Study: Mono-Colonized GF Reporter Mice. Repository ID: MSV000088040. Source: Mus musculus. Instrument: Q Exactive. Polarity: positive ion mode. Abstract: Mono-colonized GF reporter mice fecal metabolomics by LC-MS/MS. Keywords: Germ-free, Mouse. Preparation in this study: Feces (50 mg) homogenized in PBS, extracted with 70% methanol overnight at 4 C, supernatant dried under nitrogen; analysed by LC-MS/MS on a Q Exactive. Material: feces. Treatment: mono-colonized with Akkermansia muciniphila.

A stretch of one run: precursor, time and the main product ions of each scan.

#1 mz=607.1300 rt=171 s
idx;MZ;Abund
1;72.081;7
2;90.119;5
3;139.841;6
4;174.986;6
5;183.003;7
6;255.065;100
7;256.069;16
8;271.061;13
9;273.099;6
10;357.794;6
11;377.799;7
12;399.100;7
13;537.593;8
14;556.267;7

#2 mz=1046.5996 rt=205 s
idx;MZ;Abund
1;126.022;100
2;147.117;5
3;159.117;8
4;173.133;3
5;199.149;4
6;208.064;4
7;253.195;10
8;254.199;3
9;255.211;4
10;271.206;10
11;335.236;13
12;337.253;6
13;353.248;4
14;355.262;3
15;460.253;5
16;462.268;6
17;478.262;13
18;479.266;4
19;480.278;9
20;496.274;12
21;497.276;4
22;514.283;4

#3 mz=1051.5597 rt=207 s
idx;MZ;Abund
1;60.006;3
2;82.099;3
3;126.022;12
4;128.018;3
5;148.004;100
6;150.000;7
7;279.293;4
8;332.031;4
9;346.700;4
10;518.255;10
11;519.260;6
12;577.330;3
13;813.839;4
14;937.243;4
15;941.304;4

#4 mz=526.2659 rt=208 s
idx;MZ;Abund
1;85.028;3
2;91.888;4
3;109.101;5
4;141.019;11
5;173.096;3
6;187.112;100
7;188.116;18
8;199.112;7
9;251.179;4
10;269.190;63
11;270.193;10

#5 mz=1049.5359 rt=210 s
idx;MZ;Abund
1;76.034;5
2;86.061;5
3;92.949;4
4;106.954;5
5;126.022;29
6;148.004;100
7;228.235;5
8;249.853;5
9;253.230;5
10;284.307;5
11;373.381;7
12;494.798;6
13;518.255;26
14;519.259;7
15;618.413;6
16;767.527;6
17;894.970;5
18;958.473;5

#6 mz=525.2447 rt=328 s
idx;MZ;Abund
1;54.066;4
2;56.975;5
3;90.977;8
4;104.993;6
5;106.863;5
6;116.077;5
7;116.993;8
8;170.824;6
9;170.897;6
10;221.003;16
11;349.211;100
12;350.215;23
13;440.358;7
14;473.987;7
15;483.592;6

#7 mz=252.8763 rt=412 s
idx;MZ;Abund
1;69.070;4
2;83.086;4
3;87.044;3
4;184.889;100
5;185.890;13
6;212.238;4

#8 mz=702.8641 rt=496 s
idx;MZ;Abund
1;90.977;62
2;91.888;4
3;91.890;5
4;97.894;3
5;112.929;3
6;158.964;72
7;226.951;100
8;294.939;4
9;362.926;9
10;407.469;3
11;464.853;3
12;647.552;4

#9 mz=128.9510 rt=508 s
idx;MZ;Abund
1;77.999;10
2;86.006;6
3;87.004;100
4;96.009;8
5;111.968;5
6;112.967;3
7;113.964;73
